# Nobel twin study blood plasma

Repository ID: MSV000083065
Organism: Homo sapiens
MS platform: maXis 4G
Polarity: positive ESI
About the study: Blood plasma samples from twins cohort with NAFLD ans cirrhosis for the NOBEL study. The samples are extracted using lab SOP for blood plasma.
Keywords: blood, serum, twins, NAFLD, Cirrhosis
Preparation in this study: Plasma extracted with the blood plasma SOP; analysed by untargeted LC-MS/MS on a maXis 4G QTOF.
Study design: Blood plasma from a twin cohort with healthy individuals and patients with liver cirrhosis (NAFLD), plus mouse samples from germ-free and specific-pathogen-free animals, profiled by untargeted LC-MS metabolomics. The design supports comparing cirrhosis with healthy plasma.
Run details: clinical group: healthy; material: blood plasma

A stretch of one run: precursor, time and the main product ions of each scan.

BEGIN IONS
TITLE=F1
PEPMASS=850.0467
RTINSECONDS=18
850.036 12
810.009 2
809.003 16
808.001 100
807.859 2
693.958 2
675.982 10
655.975 2
563.969 2
543.971 4
494.839 2
492.654 1
484.751 1
451.961 1
389.966 1
383.128 4
372.738 2
359.944 2
346.975 1
319.936 2
314.780 2
296.978 1
258.810 2
256.818 1
254.823 2
248.915 4
247.931 3
246.922 2
245.929 2
234.963 2
204.058 2
203.052 13
196.862 2
175.990 3
164.028 2
111.963 2
END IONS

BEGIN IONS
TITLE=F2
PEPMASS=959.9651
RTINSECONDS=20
959.977 26
957.992 44
957.839 13
945.029 15
939.983 16
922.015 100
854.637 13
807.998 13
789.986 24
720.706 14
684.518 13
677.982 22
627.986 13
601.940 12
572.625 15
565.983 14
550.087 14
522.645 17
434.875 19
432.936 17
407.874 15
337.943 18
321.930 15
306.898 11
282.839 14
268.878 12
236.955 16
229.920 23
225.931 17
206.975 15
203.052 22
194.958 15
193.054 24
164.922 55
151.006 25
114.066 34
END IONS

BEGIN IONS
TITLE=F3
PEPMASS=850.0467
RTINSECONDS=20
850.048 13
810.008 2
809.001 26
808.564 3
807.997 100
693.994 2
675.990 7
655.966 2
635.999 3
599.800 2
543.939 2
522.956 2
503.753 2
357.941 2
348.973 3
329.972 2
320.923 2
317.932 2
291.992 2
258.967 2
250.908 4
249.901 2
247.933 2
246.922 2
245.936 4
236.959 3
234.961 2
233.903 2
229.926 2
228.913 3
227.926 9
175.989 3
164.957 2
164.921 3
155.983 2
140.979 2
END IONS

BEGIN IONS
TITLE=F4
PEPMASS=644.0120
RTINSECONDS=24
644.012 100
561.657 11
548.868 6
534.853 7
519.146 7
508.751 12
494.901 10
451.132 6
442.761 7
431.789 10
420.825 9
371.938 4
347.860 5
346.848 7
344.885 5
338.910 7
335.209 5
306.854 8
300.956 6
282.834 10
217.955 9
203.054 12
196.878 11
END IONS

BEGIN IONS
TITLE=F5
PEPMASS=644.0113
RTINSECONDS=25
644.008 100
621.957 10
585.775 12
568.824 14
562.644 10
549.697 8
541.836 8
540.868 13
526.875 15
521.986 22
513.743 10
503.353 5
502.853 13
500.976 7
449.760 7
425.804 12
404.808 12
401.873 11
392.733 8
382.840 14
358.807 13
351.934 16
319.196 7
313.942 8
310.915 8
306.844 17
284.867 7
284.775 17
280.831 16
279.052 9
256.973 8
END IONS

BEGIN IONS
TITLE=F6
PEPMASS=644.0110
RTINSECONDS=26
644.013 100
610.059 9
609.931 6
609.642 14
605.389 12
571.784 7
554.730 11
551.032 10
528.768 12
493.019 9
488.830 11
467.808 10
458.875 9
453.374 12
402.883 18
399.230 9
397.936 8
397.470 5
395.911 14
395.685 8
395.019 12
386.737 12
356.870 22
351.835 10
346.830 11
331.861 12
307.281 11
306.846 13
303.891 11
277.756 11
268.958 6
214.936 11
203.055 12
182.891 8
END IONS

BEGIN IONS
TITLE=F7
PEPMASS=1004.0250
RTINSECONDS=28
946.388 2
946.035 2
945.953 2
944.992 29
944.285 2
943.994 100
943.691 2
922.023 3
893.493 3
822.326 2
807.504 2
801.249 2
796.642 2
790.966 2
789.980 2
785.604 2
781.800 2
712.931 2
676.981 2
650.602 2
636.789 3
530.724 2
525.912 2
510.747 2
509.031 2
484.948 3
471.825 2
412.859 3
404.057 2
313.926 3
203.053 2
196.020 3
148.019 2
86.096 3
84.081 12
80.949 4
END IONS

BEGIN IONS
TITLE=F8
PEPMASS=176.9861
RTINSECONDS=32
176.985 34
160.107 14
148.972 15
146.997 14
146.963 14
143.073 20
136.956 22
134.022 18
133.061 19
130.999 6
128.959 14
119.046 5
118.941 13
117.937 14
116.998 12
114.978 9
106.991 32
102.969 30
102.948 14
99.012 16
88.970 14
87.994 17
84.959 100
78.999 15
END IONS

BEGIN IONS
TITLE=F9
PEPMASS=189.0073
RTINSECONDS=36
181.024 11
178.984 21
174.121 12
164.115 8
163.029 26
162.006 13
159.993 13
159.970 17
158.978 13
155.110 9
149.942 9
148.975 14
143.003 27
141.962 10
140.972 13
134.974 9
130.946 9
128.070 29
127.978 12
125.988 13
116.986 14
116.000 6
115.963 9
113.961 9
100.965 15
97.969 29
86.994 11
84.959 100
END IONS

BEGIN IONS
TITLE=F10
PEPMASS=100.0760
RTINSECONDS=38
100.110 9
100.075 100
99.953 9
98.983 11
END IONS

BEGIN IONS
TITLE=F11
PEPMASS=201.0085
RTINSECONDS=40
199.091 9
197.983 9
185.984 11
183.015 9
182.959 12
182.122 13
179.050 14
178.973 28
178.006 17
177.980 19
176.986 34
166.997 9
164.966 11
164.039 11
162.971 9
159.968 83
158.978 12
148.991 12
142.057 11
141.958 100
139.978 10
138.963 13
136.956 14
131.979 22
130.977 13
129.960 9
125.060 9
124.958 10
118.943 46
116.977 9
116.946 15
113.964 27
98.971 15
97.971 9
91.945 12
80.948 11
END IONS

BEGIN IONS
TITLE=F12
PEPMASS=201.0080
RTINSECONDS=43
184.916 10
183.972 11
182.994 10
180.125 13
179.002 37
176.984 22
176.888 10
172.952 10
162.965 15
161.063 9
160.973 21
159.968 99
158.978 26
158.954 9
158.023 11
157.971 10
153.958 9
142.998 9
142.961 9
141.959 100
136.953 17
134.962 14
132.972 16
131.975 16
130.970 17
128.952 24
125.986 9
118.942 71
114.983 17
113.964 14
112.954 9
102.948 9
101.964 10
98.972 12
97.970 16
88.962 9
END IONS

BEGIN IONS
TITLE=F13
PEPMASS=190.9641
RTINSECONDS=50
190.966 6
183.013 9
180.981 9
178.108 11
174.953 6
172.989 7
168.947 7
164.981 5
163.020 8
162.958 12
154.038 8
148.980 10
147.993 11
147.006 10
145.017 8
144.992 11
144.951 8
143.998 22
134.972 6
131.932 6
130.968 8
130.057 8
126.997 9
125.984 15
116.966 10
114.092 8
108.917 8
106.979 11
102.970 15
100.991 8
100.932 11
86.957 8
86.098 4
84.961 100
END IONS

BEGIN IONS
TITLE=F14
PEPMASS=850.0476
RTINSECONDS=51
850.042 11
810.017 3
809.012 18
808.098 3
808.004 100
718.201 4
693.998 3
675.977 14
607.610 3
594.718 3
543.961 5
541.783 4
530.819 3
461.990 3
455.081 3
451.946 4
432.928 3
391.911 3
336.981 4
332.972 4
330.973 3
329.950 3
319.936 4
318.740 3
312.989 3
299.930 4
275.970 3
248.917 4
247.993 3
246.932 3
245.941 9
236.956 3
227.928 3
225.933 5
182.025 3
165.935 3
END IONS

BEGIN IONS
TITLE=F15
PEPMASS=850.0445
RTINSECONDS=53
850.046 19
810.006 5
808.990 15
808.002 100
806.899 3
690.452 4
675.979 13
675.940 4
635.958 7
566.970 3
543.944 4
523.957 7
514.897 4
391.935 3
370.881 4
359.950 7
339.951 5
282.931 5
272.912 3
267.012 3
255.981 3
249.890 4
247.933 4
246.925 12
245.934 7
243.937 9
238.974 3
236.966 3
234.964 4
225.930 4
216.952 4
207.922 3
183.955 4
175.987 8
170.018 3
151.005 4
END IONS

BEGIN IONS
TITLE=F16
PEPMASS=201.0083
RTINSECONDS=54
194.996 10
182.961 8
182.906 10
181.158 13
178.997 25
177.982 18
176.984 33
161.098 13
159.968 38
157.974 16
156.013 14
154.970 13
142.959 11
141.958 79
140.960 4
136.953 56
134.956 10
133.951 4
132.982 11
131.976 23
129.956 7
128.952 11
127.050 6
118.942 100
116.974 23
114.981 23
114.938 10
106.946 17
100.967 14
100.936 11
97.969 33
95.977 10
90.948 19
END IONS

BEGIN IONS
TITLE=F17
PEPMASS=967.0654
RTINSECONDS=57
923.007 24
922.015 100
921.904 10
912.858 5
827.725 9
826.937 4
814.757 5
802.515 5
789.975 7
715.017 6
700.937 4
700.639 4
677.978 7
675.686 4
657.966 9
566.951 4
552.914 7
545.955 6
538.634 7
510.562 6
453.880 4
452.940 6
451.960 16
446.380 7
433.944 7
378.792 5
321.927 4
319.944 5
238.956 8
230.919 8
229.939 8
229.922 9
222.957 5
217.976 6
186.034 5
83.016 4
END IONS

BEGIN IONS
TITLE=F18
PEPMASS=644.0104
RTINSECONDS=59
644.016 100
588.562 14
582.000 12
535.142 14
526.843 28
524.402 10
492.265 17
485.157 12
462.852 10
444.439 5
424.745 9
419.090 13
417.716 10
372.832 14
357.234 13
302.987 12
END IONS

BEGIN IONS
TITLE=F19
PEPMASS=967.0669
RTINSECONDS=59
950.000 7
924.018 7
923.024 10
922.005 100
820.986 8
791.004 7
789.995 12
764.706 6
757.673 8
681.823 9
677.987 11
639.535 6
632.780 6
565.961 10
481.887 8
428.760 8
413.922 7
412.366 6
342.939 8
341.935 9
339.937 7
327.002 9
321.925 7
319.941 9
304.946 5
302.815 6
291.934 6
272.931 6
250.915 6
246.954 8
245.937 6
229.919 6
228.905 7
184.966 6
139.990 6
132.987 8
END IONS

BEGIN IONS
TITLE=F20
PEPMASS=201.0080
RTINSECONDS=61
179.977 14
179.033 14
178.992 12
178.107 12
177.969 10
176.983 36
163.004 10
161.014 15
160.992 22
160.965 12
159.969 30
155.142 11
154.962 12
144.112 12
142.977 16
142.957 13
141.955 100
137.963 9
136.957 51
134.958 29
132.968 16
129.971 12
118.944 47
118.923 10
117.947 12
116.977 16
116.939 9
115.988 12
114.986 45
111.937 11
100.973 12
99.947 20
97.969 47
88.971 13
84.961 15
76.957 9
END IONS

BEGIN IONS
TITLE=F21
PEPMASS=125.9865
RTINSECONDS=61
117.021 6
110.027 9
108.047 8
106.932 5
102.974 15
98.035 6
97.038 13
96.898 12
84.959 100
END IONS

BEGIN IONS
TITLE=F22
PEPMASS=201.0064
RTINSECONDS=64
195.007 7
178.985 10
177.979 15
176.987 38
173.015 8
162.970 7
160.982 10
159.970 47
159.948 6
158.971 8
158.955 7
157.972 6
155.997 8
152.935 7
149.019 6
148.976 7
143.002 14
141.960 100
140.070 8
139.963 15
136.953 56
134.001 10
132.990 7
131.975 20
130.979 6
121.103 7
118.940 18
117.941 8
116.972 7
115.977 6
114.955 9
113.965 14
97.969 35
97.063 7
90.947 10
84.958 15
END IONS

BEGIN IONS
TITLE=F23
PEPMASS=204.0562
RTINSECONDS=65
197.040 7
186.927 7
184.926 8
181.037 50
179.025 22
172.970 12
169.085 9
163.975 18
163.028 51
163.007 15
161.972 16
161.013 7
160.970 41
160.917 12
157.119 13
153.958 12
148.082 10
147.048 8
144.993 21
144.138 7
143.000 8
141.959 9
136.951 10
132.972 9
132.104 9
131.971 7
125.987 22
118.943 9
115.969 9
114.955 10
114.100 10
102.969 16
99.081 13
85.964 14
84.961 100
83.020 8
END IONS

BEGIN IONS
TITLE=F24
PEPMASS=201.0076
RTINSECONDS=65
197.014 9
195.001 15
185.984 8
182.964 10
178.981 10
177.984 24
176.984 38
174.983 17
172.990 18
167.956 11
166.995 10
162.951 8
160.983 10
159.969 100
158.964 21
158.051 9
157.045 12
143.997 10
143.959 8
143.002 18
141.957 38
136.951 27
132.995 9
131.963 8
130.878 13
129.958 10
118.943 56
116.946 25
113.960 18
111.988 9
105.071 11
98.990 11
97.969 56
89.938 19
88.929 8
84.963 12
END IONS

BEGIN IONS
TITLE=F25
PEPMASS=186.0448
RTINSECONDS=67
181.040 11
163.002 11
162.002 27
161.971 12
159.970 9
159.003 5
158.010 10
157.977 15
143.999 25
143.960 29
140.976 17
135.947 20
132.972 19
128.953 10
126.973 17
125.985 26
125.111 14
118.965 8
116.975 25
115.966 24
114.955 11
109.097 7
109.064 12
105.935 15
92.947 11
91.046 15
84.960 100
83.976 12
END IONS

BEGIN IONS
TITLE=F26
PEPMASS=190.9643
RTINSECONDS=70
182.991 8
181.038 18
165.034 8
164.977 9
163.027 22
155.148 7
149.049 9
146.938 6
145.018 21
138.991 4
134.994 9
130.966 11
128.990 7
123.967 7
118.987 8
114.968 8
107.977 10
102.971 9
100.965 3
84.959 100
END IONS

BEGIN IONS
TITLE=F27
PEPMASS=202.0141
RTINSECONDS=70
197.007 9
185.992 8
184.142 10
179.001 13
178.974 8
177.985 16
177.951 7
160.972 15
159.971 72
154.962 7
150.983 17
148.978 8
145.065 10
142.978 9
142.960 12
141.959 100
137.960 8
136.955 51
131.087 5
128.003 14
127.066 8
118.944 33
115.979 5
115.956 9
114.970 9
113.963 16
112.942 8
106.976 8
103.077 10
102.973 7
100.933 6
97.970 6
88.932 7
84.960 23
83.073 13
82.945 10
END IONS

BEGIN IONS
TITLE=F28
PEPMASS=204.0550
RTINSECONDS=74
193.096 13
186.961 8
185.904 9
181.955 16
181.037 21
179.999 12
176.984 24
168.980 16
163.941 10
162.010 18
161.015 24
160.963 17
159.100 10
157.000 11
145.015 27
144.995 22
142.958 9
137.956 5
135.952 11
134.956 18
131.975 11
125.060 10
119.052 12
116.950 18
114.946 9
113.967 13
113.009 8
102.970 11
102.048 10
84.959 100
77.005 7
END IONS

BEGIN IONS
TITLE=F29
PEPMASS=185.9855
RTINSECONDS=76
181.950 7
178.925 6
169.978 9
168.945 7
167.103 7
166.943 5
163.963 6
163.026 28
161.975 6
160.969 6
159.971 5
145.954 10
144.990 4
143.997 5
143.957 8
141.959 19
139.985 10
136.954 7
131.974 9
128.949 8
125.987 41
119.017 6
118.944 5
117.981 5
117.954 6
116.953 7
115.963 8
115.058 4
114.959 9
113.960 3
112.965 7
109.067 9
98.989 7
97.967 4
95.088 6
84.960 100
END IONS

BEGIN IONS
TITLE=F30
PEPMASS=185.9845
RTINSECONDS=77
181.919 6
181.024 4
179.979 9
177.979 6
172.973 6
163.962 4
162.959 5
161.975 12
159.972 6
157.975 4
150.040 8
149.988 4
145.951 7
145.930 6
144.976 9
143.988 9
143.960 12
142.988 5
142.956 7
141.960 16
139.992 6
139.960 7
138.994 9
134.976 5
132.968 4
126.988 12
125.988 20
119.976 6
117.982 6
114.958 4
113.961 8
111.118 6
102.966 7
97.970 7
91.946 7
84.960 100
END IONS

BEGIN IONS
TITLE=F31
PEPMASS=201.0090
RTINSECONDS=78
197.974 8
189.025 6
185.984 9
178.969 8
177.976 11
176.984 22
175.025 7
160.992 6
159.970 100
159.020 6
158.995 19
158.962 10
154.945 5
152.968 7
149.984 10
146.097 5
141.960 31
140.960 5
139.964 12
137.958 7
136.955 13
132.951 8
131.973 8
128.953 6
125.060 6
118.944 41
116.970 9
115.986 5
114.983 5
113.965 15
112.988 6
109.990 6
105.026 7
88.969 6
84.961 20
81.064 8
END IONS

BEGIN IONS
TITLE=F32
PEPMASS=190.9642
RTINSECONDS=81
182.068 13
181.029 15
181.008 13
179.941 10
172.967 7
170.014 10
168.939 11
165.034 12
164.986 19
164.031 8
163.028 51
163.006 12
161.970 12
155.981 14
152.957 13
145.006 17
143.996 24
137.983 11
135.968 16
126.102 12
125.986 12
120.982 7
102.973 32
102.948 14
97.993 16
84.960 100
END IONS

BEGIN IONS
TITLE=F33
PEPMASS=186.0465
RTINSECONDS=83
181.975 7
181.946 5
181.044 3
177.069 5
177.042 7
163.030 7
162.965 5
162.012 12
161.971 9
159.951 8
159.032 8
145.016 2
144.925 4
143.994 19
141.957 9
128.972 4
127.060 6
127.026 8
125.995 7
124.080 5
123.113 5
123.085 8
118.939 6
117.959 6
114.960 8
102.971 13
100.933 5
97.969 4
84.961 100
81.069 5
END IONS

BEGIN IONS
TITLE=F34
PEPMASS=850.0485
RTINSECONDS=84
850.042 18
848.082 3
810.001 4
809.001 10
807.997 100
789.989 3
787.984 3
733.589 3
695.987 3
693.979 3
675.989 5
583.901 3
563.958 3
555.735 3
543.957 3
461.997 5
460.978 3
451.954 4
449.957 3
433.022 4
388.982 6
368.985 4
328.947 3
320.912 3
319.008 4
317.938 4
297.928 3
248.911 3
246.921 5
245.939 4
234.963 4
231.033 4
228.909 3
194.010 3
175.990 6
167.939 3
END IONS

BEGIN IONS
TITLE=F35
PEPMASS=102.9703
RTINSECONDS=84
102.971 12
88.027 18
85.028 7
84.961 100
84.079 4
END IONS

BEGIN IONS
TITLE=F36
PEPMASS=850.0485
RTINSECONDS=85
850.051 16
809.002 19
808.000 100
807.930 6
694.031 7
692.105 4
690.908 4
676.972 5
675.979 16
655.995 5
583.971 6
567.526 3
563.953 11
562.995 6
543.964 5
451.956 5
449.992 3
439.990 5
431.948 8
359.941 4
358.916 6
357.943 6
320.992 3
318.931 4
317.944 4
299.925 10
268.000 4
257.949 7
256.911 4
227.922 7
216.933 4
215.964 4
212.916 4
175.989 5
164.959 4
149.948 4
END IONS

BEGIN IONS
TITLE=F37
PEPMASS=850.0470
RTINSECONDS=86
850.038 10
848.419 5
809.947 5
809.006 14
808.000 100
695.979 5
675.981 10
672.874 6
670.662 5
615.959 5
552.031 5
498.001 5
496.829 5
474.945 6
462.002 6
451.967 6
441.988 5
431.942 6
415.972 5
408.994 5
381.946 5
358.404 6
331.771 7
319.932 18
300.923 6
299.928 7
277.925 5
247.939 5
246.920 7
245.942 7
227.930 6
225.006 5
209.908 6
183.956 7
155.976 5
153.984 5
END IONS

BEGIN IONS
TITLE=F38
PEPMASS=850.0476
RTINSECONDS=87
850.043 11
809.006 19
807.997 100
807.922 7
761.431 4
727.698 3
703.065 4
676.053 4
675.979 15
601.927 4
593.283 4
583.961 5
563.975 5
541.982 5
523.951 4
464.834 4
454.935 4
441.989 4
431.942 4
420.192 4
400.827 4
360.931 4
355.958 4
344.935 4
319.932 3
245.935 10
243.942 4
240.974 3
236.958 4
235.976 4
235.083 4
231.909 3
227.930 8
215.940 3
212.913 5
150.982 4
END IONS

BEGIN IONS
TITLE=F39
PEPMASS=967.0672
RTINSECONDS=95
943.931 13
923.003 40
922.940 6
922.005 100
901.984 5
871.288 5
836.561 9
816.868 6
811.872 10
692.817 5
683.633 6
675.987 10
642.046 10
623.141 4
612.892 5
576.987 9
576.735 10
574.911 5
568.957 6
563.350 10
453.951 12
439.493 6
436.423 11
409.945 8
409.370 9
400.965 15
400.867 6
353.100 9
336.802 12
319.937 9
260.800 8
247.932 7
238.958 7
234.959 9
229.916 4
227.959 13
END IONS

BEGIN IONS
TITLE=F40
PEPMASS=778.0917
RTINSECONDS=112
736.044 46
718.190 12
715.784 7
711.042 13
700.982 24
693.991 100
675.372 17
666.699 18
648.865 17
636.013 25
630.558 18
599.102 5
578.844 28
562.783 12
560.686 21
535.057 20
516.396 13
492.704 10
477.086 18
449.970 10
421.060 14
383.779 9
379.799 6
342.870 20
330.842 12
303.231 21
299.922 9
260.835 12
241.079 12
227.035 13
222.806 14
209.075 21
END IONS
